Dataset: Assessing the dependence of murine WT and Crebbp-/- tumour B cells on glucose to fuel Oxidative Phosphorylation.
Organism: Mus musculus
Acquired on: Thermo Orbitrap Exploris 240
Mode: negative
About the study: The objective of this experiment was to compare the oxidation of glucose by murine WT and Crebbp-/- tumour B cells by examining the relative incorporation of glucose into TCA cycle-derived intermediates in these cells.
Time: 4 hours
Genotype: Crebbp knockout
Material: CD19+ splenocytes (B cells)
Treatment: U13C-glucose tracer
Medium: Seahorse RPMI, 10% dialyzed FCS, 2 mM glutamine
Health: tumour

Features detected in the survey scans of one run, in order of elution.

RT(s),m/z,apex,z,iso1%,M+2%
990,254.919,1.0e5,-,-,-
990,294.912,4.3e4,-,-,-
990,286.014,3.0e4,-,-,-
993,222.915,1.8e5,-,-,-
993,280.906,4.6e4,-,-,-
993,258.891,3.6e4,-,-,-
993,134.047,3.1e4,-,-,-
994,96.970,3.7e5,-,-,-
994,156.943,1.8e5,-,-,-
995,165.058,6.7e4,-,-,-
996,74.025,1.5e5,-,-,-
998,117.929,1.4e5,-,-,-
998,118.918,7.6e4,-,-,-
998,114.934,7.2e4,-,-,-
998,134.986,3.3e4,-,-,-
1000,90.971,4.4e5,-,-,-
1001,195.906,2.0e5,-,-,-
1001,272.883,8.1e4,-,-,-
1001,232.925,4.9e4,-,-,-
1003,89.024,5.0e5,-,-,-
1005,73.030,4.5e5,-,-,-
1005,94.993,3.8e5,-,-,-
1006,194.952,9.9e4,-,-,-
1007,101.024,3.8e5,-,-,-
1007,162.960,1.3e5,-,-,-
1008,192.920,4.8e4,-,-,-
1008,176.942,3.4e4,-,-,-
1010,74.025,1.4e5,-,-,-
1010,154.947,5.1e4,-,-,-
1015,94.993,3.8e5,-,-,-
1017,90.971,4.4e5,-,-,-
1018,162.960,1.1e5,-,-,-
1020,91.022,4.8e5,-,-,-
1020,94.993,4.0e5,-,-,-
1020,165.058,6.8e4,-,-,-
1026,89.024,4.8e5,-,-,-
1026,162.960,1.0e5,-,-,-
1026,154.960,4.7e4,-,-,-
1033,90.971,4.5e5,-,-,-
1033,162.960,9.8e4,-,-,-
1034,286.014,3.3e4,-,-,-
1038,90.971,4.6e5,-,-,-
1038,120.972,6.3e4,-,-,-
1040,91.022,4.9e5,-,-,-
1042,165.058,6.9e4,-,-,-
1044,90.971,4.7e5,-,-,-
1044,96.960,3.1e4,-,-,-
1047,89.024,4.9e5,-,-,-
1048,94.993,3.9e5,-,-,-
1052,101.024,3.8e5,-,-,-
1053,250.948,1.6e5,-,-,-
1055,117.929,9.1e4,-,-,-
1063,91.022,4.9e5,-,-,-
1063,90.971,4.8e5,-,-,-
1063,165.058,6.3e4,-,-,-
1063,123.946,4.5e4,-,-,-
1066,90.971,5.1e5,-,-,-
1069,94.993,3.7e5,-,-,-
1070,74.025,1.5e5,-,-,-
1070,188.954,6.6e4,-,-,-
1072,89.024,4.7e5,-,-,-
1072,169.098,4.2e5,-,-,-
1074,165.058,6.0e4,-,-,-
1075,74.994,1.5e5,-,-,-
1077,162.960,7.9e4,-,-,-
1078,191.020,2.0e5,-,-,-
1079,94.993,3.9e5,-,-,-
1081,116.929,5.6e5,-,-,-
1081,89.024,4.8e5,-,-,-
1081,96.970,3.5e5,-,-,-
1081,123.946,7.6e4,-,-,-
1081,117.929,6.7e4,-,-,-
1082,165.058,6.2e4,-,-,-
1084,74.025,1.4e5,-,-,-
1089,94.993,3.9e5,-,-,-
1089,162.960,7.1e4,-,-,-
1090,89.024,4.8e5,-,-,-
1092,169.098,4.5e5,-,-,-
1093,91.022,5.1e5,-,-,-
1093,208.954,3.3e4,-,-,-
1094,74.025,1.4e5,-,-,-
1096,172.970,1.2e5,-,-,-
1098,90.971,4.9e5,-,-,-
1099,581.262,3.3e4,-,-,-
1102,168.961,5.3e4,-,-,-
1103,90.971,5.1e5,-,-,-
1105,89.024,4.8e5,1,5,-
1105,228.928,3.2e4,-,-,-
1107,74.025,1.5e5,-,-,-
1108,116.929,4.9e5,-,-,-
1108,117.929,5.6e4,-,-,-
1108,195.906,4.2e4,-,-,-
1111,165.058,6.7e4,-,-,-
1111,103.040,3.2e4,-,-,-
1112,580.258,1.2e5,-,-,-
1113,91.022,4.9e5,-,-,-
1113,93.001,1.2e5,-,-,-
1116,288.070,3.4e4,-,-,-
1117,94.993,3.8e5,-,-,-
1118,169.098,5.2e5,-,-,-
1118,98.025,3.4e5,-,-,-
1118,190.919,3.2e4,-,-,-
1122,89.024,4.9e5,-,-,-
1122,92.035,3.8e4,-,-,-
1123,114.952,4.1e4,-,-,-
1124,90.971,5.0e5,-,-,-
1124,94.993,3.6e5,-,-,-
1130,74.025,1.5e5,-,-,-
1132,94.993,3.6e5,-,-,-
1132,165.058,5.7e4,-,-,-
1135,170.102,6.2e4,-,-,-
1135,162.960,5.6e4,-,-,-
1139,148.962,3.8e4,-,-,-
1140,162.960,5.3e4,-,-,-
1140,164.939,5.1e4,-,-,-
1140,256.890,5.1e4,-,-,-
1141,91.022,5.3e5,1,4,-
1142,90.971,5.1e5,-,-,-
1142,74.025,1.5e5,-,-,-
1142,266.038,6.2e4,-,-,-
1143,83.025,8.9e4,-,-,-
1143,105.038,4.8e4,-,-,-
1144,91.022,5.3e5,1,4,-
1144,268.071,8.0e4,-,-,-
1145,135.093,5.2e5,-,-,-
1145,89.024,5.1e5,-,-,-
1145,165.058,6.6e4,-,-,-
1145,284.049,3.3e4,-,-,-
1147,305.994,9.7e4,-,-,-
1147,117.929,4.8e4,-,-,-
1148,91.022,5.2e5,-,-,-
1148,240.022,8.1e4,-,-,-
1149,411.958,4.9e4,-,-,-
1149,280.015,3.3e4,-,-,-
1150,330.009,3.8e4,-,-,-
1152,474.286,3.6e4,-,-,-
1153,332.896,3.2e4,-,-,-
1153,165.021,2.1e5,-,-,-
1153,165.058,8.4e4,-,-,-
1153,155.044,6.9e4,-,-,-
1154,444.199,1.2e5,-,-,-
1154,473.283,1.1e5,-,-,-
1154,264.037,5.6e4,-,-,-
1154,286.014,4.5e4,-,-,-
1154,204.913,4.1e4,-,-,-
1154,355.187,4.0e4,-,-,-
1154,206.155,3.8e4,-,-,-
1154,281.151,3.7e4,-,-,-
1154,354.878,3.3e4,-,-,-
1155,312.011,1.9e5,-,-,-
1155,377.983,8.4e4,-,-,-
1155,244.906,3.1e4,-,-,-
1156,189.132,3.2e5,1,10,-
1156,235.121,2.8e5,1,16,-
1156,221.155,1.9e5,1,14,-
1156,361.260,1.7e5,1,19,-
1156,328.925,1.2e5,-,-,-
1156,421.227,1.1e5,-,-,-
1156,267.109,7.2e4,-,-,-
1156,190.016,6.6e4,-,-,-
1156,90.010,6.2e4,-,-,-
1156,111.000,5.7e4,-,-,-
1156,141.029,5.4e4,-,-,-
1156,371.966,5.2e4,-,-,-
1156,240.927,3.6e4,-,-,-
1157,205.160,4.5e5,1,16,-
1157,290.029,1.4e5,-,-,-
1157,228.932,1.3e5,-,-,-
1157,292.192,7.2e4,-,-,-
1157,226.181,6.3e4,-,-,-
1157,533.388,6.2e4,1,40,-
1157,235.170,5.4e4,-,-,-
1157,116.035,5.3e4,-,-,-
1157,593.355,4.7e4,1,38,-
1157,250.145,4.0e4,-,-,-
1157,118.918,3.8e4,-,-,-
1157,160.077,3.8e4,-,-,-
1158,162.960,1.3e5,-,-,-
1158,308.057,7.2e4,-,-,-
1158,336.327,5.2e4,-,-,-
1158,314.886,4.9e4,-,-,-
1158,307.995,3.8e4,-,-,-
1159,188.939,7.6e4,-,-,-
1160,527.133,4.5e4,-,-,-
1160,92.022,3.8e4,-,-,-
1160,327.985,3.4e4,-,-,-
1161,232.925,9.6e4,-,-,-
1162,154.947,1.5e5,-,-,-
1162,406.902,7.7e4,-,-,-
1163,173.958,9.1e4,-,-,-
1163,174.955,6.4e4,-,-,-
1163,167.054,4.4e4,-,-,-
1164,272.019,1.4e5,-,-,-
1164,165.058,8.5e4,-,-,-
1164,183.082,4.9e4,-,-,-
1164,395.090,4.6e4,-,-,-
1166,73.030,4.6e5,-,-,-
1169,172.993,3.3e4,-,-,-
1170,73.030,4.7e5,-,-,-
1170,165.058,9.4e4,-,-,-
1171,207.050,3.3e4,-,-,-
1172,194.940,3.9e4,-,-,-
1174,194.906,3.1e5,-,-,-
1174,320.895,6.0e4,-,-,-
1174,195.906,4.9e4,-,-,-
1177,235.954,6.0e4,-,-,-
1178,398.873,3.6e4,-,-,-
1179,107.036,6.2e4,-,-,-
1179,260.929,3.5e4,-,-,-
1179,251.032,3.0e4,-,-,-
1180,167.054,4.0e4,-,-,-
1181,166.051,4.0e4,-,-,-
1181,111.045,3.0e4,-,-,-
1183,499.204,3.5e4,-,-,-
1184,106.041,3.5e5,-,-,-
1184,82.041,4.3e4,-,-,-
1185,165.058,1.0e5,-,-,-
1185,116.035,4.1e4,-,-,-
1186,126.905,7.9e4,-,-,-
1188,358.880,4.0e4,-,-,-
1189,298.914,1.2e5,-,-,-
1190,166.059,3.2e4,-,-,-
1193,165.058,1.0e5,-,-,-
1193,272.883,6.2e4,-,-,-
1194,176.010,1.0e5,-,-,-
1194,116.035,4.4e4,-,-,-
1194,167.054,3.9e4,-,-,-
1195,166.057,8.5e4,-,-,-
1201,73.030,5.1e5,-,-,-
1201,312.972,3.4e4,-,-,-
1202,116.035,3.4e4,-,-,-
1203,335.902,3.0e4,-,-,-
1205,165.058,1.0e5,-,-,-
1208,275.935,6.0e4,-,-,-
1209,276.932,1.8e5,-,-,-
1209,440.872,3.1e4,-,-,-
1213,73.030,5.2e5,-,-,-
1213,116.035,4.7e4,-,-,-
1217,277.931,4.2e4,-,-,-
1221,76.988,5.0e4,-,-,-
1222,165.058,1.1e5,-,-,-
1222,302.928,3.9e4,-,-,-
1222,430.993,3.0e4,-,-,-
1223,258.921,1.6e5,-,-,-
1226,336.898,1.0e5,-,-,-
1226,297.917,3.6e4,-,-,-
1227,116.035,4.5e4,-,-,-
1228,106.041,4.0e5,-,-,-
1228,83.025,1.6e5,-,-,-
1228,91.030,8.5e4,-,-,-
1228,82.041,4.5e4,-,-,-
1228,82.042,3.1e4,-,-,-
1229,309.280,3.1e4,-,-,-
1230,98.025,4.8e5,-,-,-
1230,197.958,7.0e4,-,-,-
1230,259.921,3.0e4,-,-,-
1230,118.993,3.0e4,-,-,-
1231,436.038,3.3e4,-,-,-
1232,257.925,4.8e4,-,-,-
1234,199.954,3.0e4,-,-,-
1235,166.051,4.9e4,-,-,-
1237,242.961,4.3e4,-,-,-
1237,116.035,3.9e4,-,-,-
1239,106.041,2.6e5,-,-,-
1239,165.058,1.2e5,-,-,-
1239,107.036,4.1e4,-,-,-
1239,92.025,3.1e4,-,-,-
1239,73.030,5.3e5,-,-,-
1245,155.035,3.1e4,-,-,-
1246,98.025,4.9e5,-,-,-
1248,164.984,3.7e4,-,-,-
1252,73.030,5.2e5,-,-,-
1255,76.988,3.9e4,-,-,-
1255,380.905,4.3e4,-,-,-
1264,79.957,7.1e4,-,-,-
1265,116.035,4.1e4,-,-,-
1265,191.119,3.1e4,-,-,-
1269,469.012,3.9e4,-,-,-
1271,313.286,6.4e4,-,-,-
1272,116.035,4.0e4,-,-,-
1273,73.030,5.3e5,-,-,-
1273,106.041,1.2e5,-,-,-
1276,116.035,4.4e4,-,-,-
1279,196.098,3.1e4,-,-,-
1281,165.058,1.0e5,-,-,-
1285,155.108,3.0e4,-,-,-
1286,165.058,1.0e5,-,-,-
1287,166.050,4.4e4,-,-,-
1288,116.035,3.7e4,-,-,-
1289,409.046,3.3e4,-,-,-
1293,106.041,1.4e5,-,-,-
1293,166.051,4.7e4,-,-,-
1293,110.036,3.0e4,-,-,-
1300,106.041,1.7e5,-,-,-
1300,116.035,3.5e4,-,-,-
1305,76.988,7.0e4,-,-,-
1305,414.013,3.0e4,-,-,-
1307,73.030,5.6e5,-,-,-
1307,165.058,1.1e5,-,-,-
1313,116.035,4.2e4,-,-,-
1314,98.025,5.0e5,-,-,-
1318,106.041,1.2e5,-,-,-
1318,165.058,1.0e5,-,-,-
1321,116.035,3.7e4,-,-,-
1324,165.058,1.2e5,-,-,-
1327,116.035,4.1e4,-,-,-
1329,166.050,5.3e4,-,-,-
1338,166.051,5.6e4,-,-,-
1340,73.030,5.3e5,-,-,-
1343,106.041,3.3e5,-,-,-
1343,83.025,1.0e5,-,-,-
1343,111.056,3.2e4,-,-,-
1343,82.042,3.1e4,-,-,-
1345,166.057,1.0e5,-,-,-
1345,166.061,3.4e4,-,-,-
1349,165.058,1.1e5,-,-,-
1349,116.035,3.9e4,-,-,-
1352,73.030,5.3e5,-,-,-
1352,166.051,4.2e4,-,-,-
1354,166.050,5.0e4,-,-,-
1361,73.030,5.2e5,-,-,-
1362,106.041,1.8e5,-,-,-
1373,165.058,1.2e5,-,-,-
1378,73.030,5.4e5,-,-,-
